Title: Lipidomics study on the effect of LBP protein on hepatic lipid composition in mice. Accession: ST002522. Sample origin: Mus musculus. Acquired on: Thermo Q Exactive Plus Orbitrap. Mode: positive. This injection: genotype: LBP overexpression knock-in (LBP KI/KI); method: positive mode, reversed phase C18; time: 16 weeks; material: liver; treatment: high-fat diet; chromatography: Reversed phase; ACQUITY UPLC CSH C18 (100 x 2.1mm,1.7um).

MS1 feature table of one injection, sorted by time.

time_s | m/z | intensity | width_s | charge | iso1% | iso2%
367 | 341.2701 | 8.9e4 | 388 | - | - | -
367 | 369.2651 | 8.2e4 | 389 | - | - | -
369 | 874.7894 | 2.0e6 | 8 | 1 | 56 | -
369 | 321.3164 | 9.8e5 | 7 | 1 | 31 | -
369 | 902.8202 | 8.9e5 | 10 | - | - | -
369 | 419.3174 | 8.7e5 | 43 | 1 | 31 | -
369 | 848.7737 | 6.2e5 | 8 | 1 | 72 | -
369 | 850.7886 | 6.1e5 | 8 | - | - | -
369 | 872.7739 | 6.1e5 | 7 | 1 | 63 | -
369 | 900.8048 | 5.5e5 | 10 | 1 | 58 | -
369 | 898.7889 | 3.8e5 | 5 | 1 | 80 | -
369 | 760.5876 | 3.3e5 | 9 | - | - | -
369 | 846.7583 | 3.1e5 | 5 | 1 | 47 | -
369 | 782.5732 | 2.9e5 | 9 | - | - | -
369 | 922.7892 | 2.8e5 | 5 | - | - | -
369 | 806.5738 | 2.4e5 | 8 | - | - | -
369 | 490.2835 | 2.4e5 | 7 | - | - | -
369 | 810.6048 | 2.1e5 | 10 | - | - | -
369 | 896.7738 | 1.8e5 | 8 | - | - | -
369 | 814.5623 | 1.8e5 | 8 | 1 | 60 | -
369 | 300.2627 | 1.7e5 | 458 | - | - | -
369 | 924.8046 | 1.6e5 | 10 | - | - | -
369 | 416.3753 | 1.3e5 | 96 | - | - | -
369 | 926.8198 | 1.3e5 | 8 | 1 | 68 | -
369 | 928.8348 | 1.2e5 | 8 | 1 | 75 | -
369 | 463.3227 | 1.0e5 | 7 | - | - | -
369 | 399.3486 | 9.1e4 | 38 | - | - | -
369 | 636.5600 | 8.9e4 | 80 | - | - | -
369 | 663.4576 | 8.7e4 | 103 | - | - | -
369 | 904.7499 | 7.9e4 | 22 | - | - | -
370 | 251.2379 | 1.1e5 | 12 | - | - | -
370 | 520.4385 | 1.0e5 | 27 | - | - | -
370 | 424.3652 | 9.2e4 | 26 | - | - | -
370 | 366.8666 | 8.9e4 | 338 | - | - | -
370 | 822.5674 | 8.7e4 | 18 | - | - | -
370 | 278.8945 | 8.7e4 | 188 | - | - | -
370 | 432.2825 | 7.9e4 | 31 | - | - | -
373 | 860.5473 | 1.6e5 | 8 | 1 | 45 | -
374 | 441.2996 | 7.5e5 | 33 | 1 | 34 | -
374 | 393.2998 | 1.7e5 | 108 | - | - | -
376 | 464.3756 | 4.6e5 | 20 | 1 | 29 | -
376 | 506.4229 | 1.7e5 | 18 | 1 | 34 | -
376 | 492.4070 | 1.4e5 | 27 | 1 | 32 | -
376 | 478.3914 | 1.1e5 | 29 | - | - | -
377 | 656.5128 | 1.7e5 | 14 | 1 | 44 | -
377 | 457.2736 | 1.3e5 | 33 | - | - | -
377 | 297.2799 | 7.7e4 | 10 | - | - | -
378 | 955.5742 | 3.2e5 | 7 | 1 | 63 | -
378 | 934.6447 | 3.0e5 | 7 | 1 | 62 | -
378 | 939.6003 | 2.4e5 | 7 | 1 | 64 | -
380 | 661.4685 | 2.4e5 | 12 | 1 | 44 | -
380 | 772.5527 | 1.2e5 | 12 | 1 | 53 | -
381 | 463.3555 | 9.1e4 | 14 | - | - | -
381 | 484.4748 | 8.7e4 | 10 | - | - | -
382 | 836.5478 | 3.0e5 | 8 | 1 | 55 | 30
382 | 841.5029 | 1.1e5 | 7 | - | - | -
384 | 819.5208 | 8.3e4 | 6 | - | - | -
389 | 798.5684 | 1.0e5 | 12 | 1 | 51 | -
392 | 606.4797 | 1.7e5 | 7 | 1 | 40 | -
392 | 784.5888 | 8.2e4 | 27 | - | - | -
395 | 340.3589 | 3.3e5 | 7 | 1 | 26 | -
399 | 812.5478 | 1.2e5 | 7 | - | - | -
400 | 886.5635 | 1.5e5 | 7 | - | - | -
402 | 547.5220 | 1.8e5 | 7 | - | - | -
402 | 587.5151 | 1.1e5 | 7 | - | - | -
409 | 576.4683 | 1.1e5 | 6 | - | - | -
410 | 899.7928 | 1.4e5 | 22 | - | - | -
410 | 788.5479 | 8.3e4 | 8 | - | - | -
410 | 792.5794 | 7.3e4 | 19 | - | - | -
410 | 931.8551 | 7.3e4 | 25 | - | - | -
413 | 288.9232 | 5.6e5 | 334 | - | - | -
413 | 226.9526 | 2.5e5 | 213 | - | - | -
414 | 774.5680 | 1.1e5 | 14 | 1 | 44 | -
418 | 576.4682 | 7.8e4 | 6 | - | - | -
419 | 620.4953 | 1.8e5 | 7 | - | - | -
419 | 356.9108 | 1.2e5 | 284 | - | - | -
421 | 294.8797 | 9.0e4 | 288 | - | - | -
421 | 832.5172 | 8.6e4 | 8 | 1 | 48 | -
424 | 776.2364 | 5.4e5 | 7 | 1 | 69 | 54
424 | 803.2479 | 1.5e5 | 5 | - | - | -
426 | 776.5264 | 1.1e5 | 7 | 1 | 49 | -
428 | 814.5633 | 1.8e5 | 8 | 1 | 54 | -
428 | 368.3905 | 1.2e5 | 7 | - | - | -
429 | 830.5597 | 2.3e5 | 7 | 1 | 42 | -
429 | 818.5948 | 1.5e5 | 12 | 1 | 50 | -
429 | 855.5617 | 7.8e4 | 30 | - | - | -
430 | 806.5581 | 3.0e5 | 7 | - | - | -
430 | 802.5421 | 2.5e5 | 10 | 1 | 56 | -
430 | 424.8986 | 1.0e5 | 254 | - | - | -
433 | 828.5583 | 3.1e5 | 8 | 1 | 60 | -
433 | 800.5838 | 1.1e5 | 11 | 1 | 54 | -
434 | 838.5638 | 8.1e5 | 7 | 1 | 51 | 20
434 | 843.5191 | 3.2e5 | 7 | 1 | 47 | -
434 | 385.2753 | 2.1e5 | 7 | - | - | -
434 | 821.5355 | 2.0e5 | 7 | - | - | -
434 | 798.5686 | 1.9e5 | 8 | 1 | 44 | -
434 | 796.5528 | 1.4e5 | 6 | - | - | -
434 | 865.5012 | 1.3e5 | 7 | - | - | -
434 | 340.2956 | 9.0e4 | 8 | - | - | -
436 | 820.5534 | 1.1e5 | 6 | - | - | -
437 | 752.5264 | 1.2e5 | 7 | 1 | 27 | -
437 | 824.5842 | 9.2e4 | 11 | - | - | -
439 | 826.5987 | 9.4e4 | 6 | - | - | -
440 | 878.5741 | 2.3e5 | 7 | 1 | 44 | -
440 | 842.5953 | 1.3e5 | 8 | 1 | 55 | -
440 | 608.4688 | 9.6e4 | 7 | - | - | -
441 | 874.7898 | 1.7e6 | 5 | - | - | -
441 | 848.7740 | 5.8e5 | 5 | 1 | 68 | -
441 | 872.7739 | 5.7e5 | 5 | 1 | 57 | -
441 | 830.5585 | 4.6e5 | 7 | 1 | 44 | -
441 | 898.7892 | 3.6e5 | 5 | 1 | 51 | -
441 | 851.7931 | 3.0e5 | 5 | - | - | -
441 | 846.7581 | 2.6e5 | 5 | 1 | 56 | -
441 | 758.5730 | 2.1e5 | 7 | 1 | 44 | -
441 | 442.3559 | 2.1e5 | 7 | - | - | -
441 | 922.7894 | 1.8e5 | 8 | - | - | -
441 | 896.7743 | 1.7e5 | 4 | - | - | -
441 | 924.8040 | 1.5e5 | 7 | - | - | -
441 | 870.7584 | 1.1e5 | 10 | - | - | -
441 | 786.6040 | 9.9e4 | 12 | - | - | -
441 | 810.6038 | 9.5e4 | 7 | - | - | -
441 | 761.5908 | 8.0e4 | 4 | - | - | -
441 | 784.5869 | 7.7e4 | 12 | - | - | -
443 | 1372.8010 | 2.3e5 | 7 | 1 | 72 | 30
443 | 414.4323 | 2.1e5 | 8 | 1 | 26 | -
443 | 1394.7838 | 1.0e5 | 7 | 1 | 89 | -
443 | 719.8778 | 8.9e4 | 5 | - | - | -
443 | 436.4149 | 7.3e4 | 5 | - | - | -
444 | 806.5588 | 5.8e5 | 11 | 1 | 44 | 12
444 | 540.4496 | 7.9e4 | 187 | - | - | -
445 | 483.3841 | 2.6e5 | 7 | 1 | 39 | -
445 | 429.3746 | 2.0e5 | 7 | - | - | -
448 | 556.5325 | 1.4e5 | 7 | - | - | -
450 | 1169.7216 | 9.7e4 | 5 | 1 | 75 | -
450 | 798.5695 | 8.0e4 | 21 | 1 | 54 | -
451 | 778.5420 | 1.3e6 | 7 | 1 | 47 | -
451 | 1153.7262 | 1.5e5 | 7 | - | - | -
451 | 469.3313 | 1.5e5 | 99 | - | - | -
451 | 797.5366 | 9.4e4 | 5 | - | - | -
452 | 814.5633 | 2.5e5 | 7 | 1 | 46 | -
452 | 819.5189 | 1.2e5 | 7 | - | - | -
452 | 800.5838 | 1.0e5 | 12 | - | - | -
452 | 361.2750 | 8.4e4 | 7 | - | - | -
452 | 340.2953 | 7.5e4 | 8 | - | - | -
454 | 366.3745 | 9.5e5 | 7 | 1 | 25 | -
454 | 675.5471 | 2.6e5 | 8 | 1 | 38 | -
454 | 382.4060 | 9.9e4 | 5 | - | - | -
455 | 780.5565 | 6.0e5 | 7 | 1 | 51 | -
455 | 340.3588 | 4.0e5 | 7 | 1 | 25 | -
455 | 590.4842 | 2.6e5 | 7 | - | - | -
455 | 623.5069 | 2.0e5 | 7 | - | - | -
455 | 883.5364 | 1.1e5 | 6 | - | - | -
455 | 698.4738 | 9.1e4 | 5 | - | - | -
456 | 900.5641 | 3.4e5 | 7 | 1 | 52 | -
456 | 830.5580 | 3.3e5 | 7 | 1 | 47 | -
456 | 905.5191 | 1.8e5 | 7 | 1 | 44 | -
456 | 462.1486 | 1.8e5 | 18 | 1 | 38 | 25
456 | 368.3537 | 1.1e5 | 7 | - | - | -
456 | 670.2452 | 1.1e5 | 6 | - | - | -
458 | 876.5558 | 3.2e5 | 7 | 1 | 50 | -
458 | 301.5443 | 8.9e4 | 29 | - | - | -
459 | 826.5399 | 3.4e5 | 11 | 1 | 53 | -
462 | 790.5630 | 5.0e5 | 7 | 1 | 47 | -
462 | 337.2751 | 2.8e5 | 7 | - | - | -
462 | 795.5186 | 2.3e5 | 7 | 1 | 58 | -
462 | 773.5360 | 1.8e5 | 7 | - | - | -
463 | 534.4881 | 1.6e5 | 6 | - | - | -
463 | 817.5007 | 1.1e5 | 7 | - | - | -
465 | 701.5631 | 4.5e5 | 7 | 1 | 39 | -
465 | 380.2155 | 1.0e5 | 40 | - | - | -
465 | 802.5399 | 7.8e4 | 6 | - | - | -
466 | 808.5163 | 1.6e6 | 10 | 1 | 48 | 14
466 | 780.5577 | 6.9e5 | 8 | 1 | 55 | -
466 | 830.4982 | 4.0e5 | 10 | 1 | 53 | 14
466 | 852.4805 | 1.7e5 | 10 | 1 | 58 | -
466 | 704.5258 | 1.0e5 | 10 | - | - | -
467 | 923.7950 | 8.5e4 | 6 | - | - | -
467 | 897.7792 | 8.5e4 | 10 | - | - | -
467 | 759.5765 | 7.5e4 | 10 | - | - | -
469 | 776.5829 | 8.0e4 | 7 | - | - | -
470 | 754.5419 | 1.7e6 | 8 | 1 | 45 | 11
470 | 776.5242 | 1.6e5 | 7 | 1 | 46 | -
471 | 834.5317 | 1.4e5 | 10 | - | - | -
473 | 438.5053 | 8.2e5 | 7 | 1 | 31 | -
473 | 512.4181 | 9.5e4 | 83 | - | - | -
474 | 859.5371 | 2.0e6 | 6 | 1 | 52 | 16
474 | 903.5011 | 1.1e6 | 6 | 1 | 46 | 15
474 | 897.4862 | 4.4e5 | 6 | 1 | 49 | -
474 | 538.5218 | 3.0e5 | 8 | 1 | 40 | -
474 | 971.4888 | 2.1e5 | 7 | 1 | 70 | -
474 | 965.4719 | 2.0e5 | 6 | 1 | 59 | -
474 | 447.3488 | 1.9e5 | 106 | 1 | 37 | -
474 | 913.4561 | 1.7e5 | 6 | - | - | -
474 | 1001.4682 | 1.5e5 | 6 | - | - | -
474 | 981.4447 | 9.7e4 | 6 | - | - | -
474 | 960.6586 | 9.4e4 | 6 | - | - | -
474 | 586.5435 | 9.2e4 | 214 | - | - | -
474 | 219.1383 | 8.4e4 | 15 | - | - | -
476 | 852.5556 | 1.0e6 | 10 | 1 | 54 | -
476 | 570.4599 | 1.2e5 | 51 | - | - | -
476 | 207.6400 | 1.0e5 | 8 | - | - | -
476 | 1039.4778 | 8.6e4 | 6 | - | - | -
476 | 236.1685 | 7.6e4 | 69 | - | - | -
477 | 762.5102 | 1.1e6 | 7 | 1 | 50 | 14
477 | 853.7298 | 2.2e5 | 57 | - | - | -
477 | 301.5455 | 1.5e5 | 19 | - | - | -
477 | 920.5430 | 1.4e5 | 10 | 1 | 55 | -
477 | 868.5292 | 1.1e5 | 10 | 1 | 63 | -
477 | 344.2293 | 8.7e4 | 50 | - | - | -
477 | 786.6034 | 7.6e4 | 19 | - | - | -
478 | 902.8202 | 1.7e6 | 7 | 1 | 64 | -
478 | 848.7733 | 1.2e6 | 6 | 1 | 59 | -
478 | 802.5393 | 1.2e6 | 8 | 1 | 51 | -
478 | 850.7885 | 1.0e6 | 6 | 1 | 62 | -
478 | 900.8039 | 1.0e6 | 6 | 1 | 68 | -
478 | 872.7734 | 1.0e6 | 6 | 1 | 69 | -
478 | 898.7888 | 5.9e5 | 6 | 1 | 67 | -
478 | 922.7888 | 4.4e5 | 6 | 1 | 46 | -
478 | 846.7576 | 4.1e5 | 6 | 1 | 62 | -
478 | 924.8036 | 3.2e5 | 6 | - | - | -
478 | 896.7737 | 3.1e5 | 6 | - | - | -
478 | 926.8195 | 3.0e5 | 7 | 1 | 59 | -
478 | 824.7732 | 2.6e5 | 6 | 1 | 47 | -
478 | 870.5269 | 2.3e5 | 7 | 1 | 37 | -
478 | 928.8347 | 1.9e5 | 15 | 1 | 72 | -
478 | 304.8960 | 1.9e5 | 213 | - | - | -
478 | 870.7579 | 1.9e5 | 6 | - | - | -
478 | 840.5785 | 1.7e5 | 6 | - | - | -
478 | 295.2643 | 1.1e5 | 54 | - | - | -
478 | 818.5135 | 8.4e4 | 10 | - | - | -
478 | 490.8195 | 7.3e4 | 10 | - | - | -
480 | 857.7575 | 1.1e5 | 21 | 1 | 63 | -
480 | 893.7028 | 1.0e5 | 21 | - | - | -
480 | 899.7416 | 9.1e4 | 57 | - | - | -
480 | 232.1176 | 7.9e4 | 166 | - | - | -
481 | 907.5341 | 2.2e6 | 7 | 1 | 55 | 16
481 | 885.5522 | 1.3e6 | 7 | 1 | 61 | 18
481 | 881.7598 | 1.0e6 | 57 | - | - | -
481 | 879.7449 | 8.3e5 | 50 | 1 | 59 | -
481 | 826.5390 | 7.7e5 | 6 | 1 | 44 | -
481 | 929.5165 | 7.1e5 | 7 | 1 | 56 | -
481 | 897.7334 | 3.8e5 | 57 | - | - | -
481 | 895.7181 | 3.6e5 | 34 | 1 | 58 | -
481 | 923.5016 | 2.9e5 | 7 | 1 | 71 | -
481 | 877.7331 | 2.9e5 | 33 | - | - | -
481 | 930.6082 | 2.7e5 | 6 | 1 | 52 | -
481 | 855.7438 | 2.2e5 | 33 | - | - | -
481 | 905.7613 | 2.1e5 | 53 | 1 | 62 | -
481 | 854.7326 | 1.7e5 | 48 | - | - | -
481 | 991.4872 | 1.6e5 | 6 | 1 | 57 | -
481 | 908.7794 | 1.5e5 | 44 | 1 | 79 | -
481 | 997.5043 | 1.3e5 | 6 | - | - | -
481 | 816.5783 | 1.2e5 | 6 | - | - | -
481 | 939.4720 | 1.1e5 | 6 | - | - | -
481 | 357.3013 | 1.0e5 | 52 | - | - | -
481 | 1027.4846 | 9.6e4 | 6 | - | - | -
481 | 894.5269 | 9.6e4 | 7 | - | - | -
481 | 929.7599 | 8.7e4 | 44 | - | - | -
481 | 429.3747 | 8.6e4 | 35 | - | - | -
481 | 884.7752 | 7.9e4 | 55 | - | - | -
483 | 752.5233 | 3.2e5 | 7 | 1 | 38 | -
483 | 293.1757 | 8.1e4 | 11 | - | - | -
483 | 408.3702 | 7.3e4 | 213 | - | - | -
484 | 575.5060 | 6.8e5 | 7 | 1 | 45 | -
484 | 806.5007 | 6.7e5 | 15 | 1 | 44 | -
484 | 857.5193 | 4.3e5 | 7 | 1 | 45 | -
484 | 835.5373 | 3.6e5 | 7 | 1 | 50 | -
484 | 879.5007 | 1.9e5 | 6 | - | - | -
484 | 822.4644 | 7.9e4 | 7 | - | - | -
485 | 828.4810 | 2.5e5 | 10 | 1 | 46 | -
485 | 301.1419 | 1.2e5 | 336 | - | - | -
485 | 850.4616 | 9.6e4 | 7 | - | - | -
487 | 814.5390 | 1.1e5 | 8 | 1 | 64 | -
488 | 792.5576 | 9.0e5 | 7 | 1 | 51 | 14
488 | 850.2553 | 6.9e5 | 6 | 1 | 75 | 64
488 | 877.2660 | 2.7e5 | 6 | - | - | -
490 | 810.5317 | 4.9e5 | 11 | 1 | 52 | 15
490 | 832.5138 | 1.2e5 | 12 | 1 | 58 | -
491 | 778.5391 | 1.3e6 | 11 | 1 | 45 | -
491 | 856.5885 | 7.4e5 | 8 | 1 | 53 | -
491 | 878.5783 | 5.7e5 | 7 | - | - | -
491 | 882.7637 | 5.4e5 | 50 | 1 | 43 | -
491 | 601.5222 | 4.3e5 | 8 | - | - | -
491 | 907.7757 | 3.0e5 | 48 | - | - | -
491 | 883.5343 | 2.8e5 | 9 | 1 | 56 | -
491 | 898.7372 | 2.5e5 | 37 | - | - | -
491 | 861.5523 | 2.1e5 | 5 | 1 | 43 | -
491 | 365.1070 | 1.8e5 | 213 | - | - | -
491 | 878.7357 | 1.6e5 | 39 | - | - | -
491 | 794.5126 | 1.5e5 | 10 | 1 | 61 | -
491 | 903.7463 | 1.5e5 | 34 | 1 | 65 | -
491 | 921.7328 | 1.1e5 | 35 | - | - | -
491 | 856.7476 | 1.0e5 | 54 | - | - | -
491 | 871.7168 | 8.8e4 | 30 | - | - | -
491 | 502.3767 | 8.7e4 | 83 | - | - | -
491 | 297.2074 | 8.1e4 | 388 | - | - | -
491 | 489.4000 | 7.3e4 | 74 | - | - | -
492 | 689.5624 | 1.5e6 | 7 | 1 | 42 | 11
492 | 865.6234 | 2.8e5 | 5 | - | - | -
492 | 482.4072 | 1.5e5 | 40 | - | - | -
492 | 301.5458 | 1.4e5 | 12 | - | - | -
492 | 869.7024 | 1.3e5 | 11 | - | - | -
492 | 388.2557 | 9.1e4 | 72 | - | - | -
492 | 551.5058 | 8.9e4 | 36 | - | - | -
494 | 788.5246 | 1.0e6 | 8 | 1 | 40 | 15
494 | 896.5426 | 1.0e6 | 7 | 1 | 46 | 15
494 | 844.5282 | 7.4e5 | 7 | 1 | 62 | 37
494 | 818.5718 | 6.3e5 | 7 | 1 | 52 | -
494 | 201.6398 | 5.5e5 | 7 | - | - | -
494 | 201.6458 | 3.3e5 | 7 | - | - | -
494 | 201.8905 | 2.8e5 | 7 | - | - | -
494 | 948.5045 | 2.5e5 | 5 | - | - | -
494 | 754.5413 | 2.4e5 | 7 | - | - | -
494 | 711.5434 | 2.4e5 | 7 | - | - | -
494 | 890.5238 | 2.2e5 | 7 | 1 | 44 | -
494 | 886.5131 | 2.2e5 | 5 | - | - | -
494 | 958.5119 | 1.9e5 | 5 | - | - | -
494 | 864.6259 | 1.9e5 | 5 | - | - | -
494 | 201.8965 | 1.7e5 | 5 | - | - | -
494 | 422.7631 | 1.6e5 | 5 | - | - | -
494 | 926.5216 | 1.5e5 | 7 | - | - | -
494 | 965.5382 | 1.3e5 | 5 | - | - | -
494 | 964.5288 | 1.3e5 | 7 | - | - | -
494 | 201.1128 | 1.0e5 | 10 | - | - | -
494 | 504.3917 | 1.0e5 | 32 | - | - | -
494 | 923.7479 | 9.9e4 | 70 | - | - | -
494 | 468.3920 | 9.5e4 | 51 | - | - | -
494 | 225.1130 | 9.3e4 | 66 | - | - | -
494 | 233.1910 | 9.1e4 | 73 | - | - | -
494 | 913.5288 | 7.9e4 | 5 | - | - | -
494 | 546.4906 | 7.5e4 | 66 | - | - | -
495 | 803.5435 | 4.3e5 | 7 | - | - | -
495 | 241.2173 | 1.2e5 | 257 | - | - | -
495 | 721.5883 | 1.2e5 | 6 | - | - | -
495 | 271.1915 | 1.0e5 | 386 | - | - | -
495 | 302.2337 | 8.5e4 | 121 | - | - | -
495 | 540.4496 | 8.4e4 | 36 | - | - | -
496 | 385.3479 | 5.2e5 | 7 | 1 | 28 | -
496 | 279.0946 | 2.9e5 | 207 | - | - | -
496 | 427.3800 | 8.4e4 | 76 | - | - | -
498 | 738.5103 | 1.9e6 | 6 | 1 | 43 | 12
498 | 760.4904 | 3.2e5 | 7 | 1 | 50 | -
498 | 782.4737 | 1.3e5 | 6 | - | - | -
498 | 380.2153 | 9.8e4 | 35 | - | - | -
498 | 295.9577 | 9.0e4 | 172 | - | - | -
498 | 452.5206 | 7.4e4 | 6 | - | - | -
499 | 762.5104 | 1.3e6 | 7 | 1 | 48 | -
499 | 842.5950 | 1.8e5 | 6 | 1 | 52 | -
499 | 857.7574 | 7.9e4 | 22 | - | - | -
502 | 575.5062 | 6.3e5 | 7 | 1 | 37 | -
502 | 764.5499 | 6.2e5 | 6 | 1 | 40 | -
502 | 883.5357 | 4.7e5 | 7 | 1 | 56 | -
502 | 769.5032 | 3.3e5 | 6 | 1 | 44 | -
502 | 905.5174 | 2.1e5 | 7 | - | - | -
502 | 747.5215 | 1.5e5 | 6 | - | - | -
502 | 791.4841 | 1.2e5 | 6 | - | - | -
503 | 878.5792 | 9.5e5 | 7 | 1 | 54 | 17
503 | 601.5224 | 7.2e5 | 7 | 1 | 37 | 9
503 | 861.5529 | 3.7e5 | 7 | 1 | 48 | -
503 | 228.2696 | 9.0e4 | 68 | - | - | -
505 | 872.5432 | 4.2e5 | 7 | 1 | 59 | 28
505 | 856.5871 | 2.5e5 | 10 | 1 | 65 | -
505 | 820.5295 | 2.4e5 | 7 | 1 | 66 | 40
505 | 789.5289 | 2.2e5 | 7 | 1 | 74 | -
505 | 826.6003 | 1.8e5 | 11 | 1 | 43 | -
505 | 866.5270 | 1.4e5 | 6 | - | - | -
505 | 924.5058 | 1.3e5 | 6 | 1 | 51 | -
506 | 924.8044 | 2.9e5 | 11 | 1 | 60 | -
506 | 930.8512 | 2.0e5 | 8 | 1 | 57 | -
506 | 329.0064 | 1.5e5 | 458 | - | - | -
506 | 932.8658 | 1.4e5 | 8 | - | - | -
506 | 223.1704 | 1.3e5 | 391 | - | - | -
506 | 750.5104 | 1.2e5 | 6 | - | - | -
506 | 824.5840 | 1.1e5 | 6 | - | - | -
506 | 940.5298 | 1.1e5 | 6 | - | - | -
508 | 902.8208 | 1.7e6 | 7 | 1 | 59 | -
508 | 768.5577 | 1.7e6 | 7 | 1 | 49 | 11
508 | 900.8048 | 1.0e6 | 7 | 1 | 61 | -
508 | 848.7740 | 1.0e6 | 7 | 1 | 60 | -
508 | 872.7741 | 1.0e6 | 7 | 1 | 62 | -
508 | 850.7891 | 9.4e5 | 7 | 1 | 49 | -
508 | 898.7897 | 6.1e5 | 7 | 1 | 60 | -
508 | 846.7585 | 4.0e5 | 7 | 1 | 61 | -
508 | 922.7892 | 3.9e5 | 8 | 1 | 68 | -
508 | 896.7740 | 2.8e5 | 7 | - | - | -
508 | 926.8189 | 2.7e5 | 7 | - | - | -
508 | 906.8452 | 2.5e5 | 7 | - | - | -
508 | 824.7737 | 2.2e5 | 8 | - | - | -
508 | 870.7579 | 2.1e5 | 11 | - | - | -
508 | 719.5739 | 1.2e5 | 6 | - | - | -
509 | 904.5952 | 5.2e5 | 8 | 1 | 52 | 18
509 | 890.5795 | 4.2e5 | 7 | 1 | 52 | -
509 | 627.5383 | 3.5e5 | 8 | - | - | -
509 | 613.5224 | 2.5e5 | 6 | - | - | -
509 | 909.5501 | 2.4e5 | 7 | 1 | 46 | -
509 | 895.5348 | 2.2e5 | 6 | - | - | -
509 | 887.5686 | 1.6e5 | 7 | - | - | -
510 | 854.5710 | 4.9e5 | 7 | 1 | 49 | -
510 | 714.5107 | 4.5e5 | 7 | 1 | 50 | -
510 | 452.5211 | 2.1e5 | 7 | - | - | -
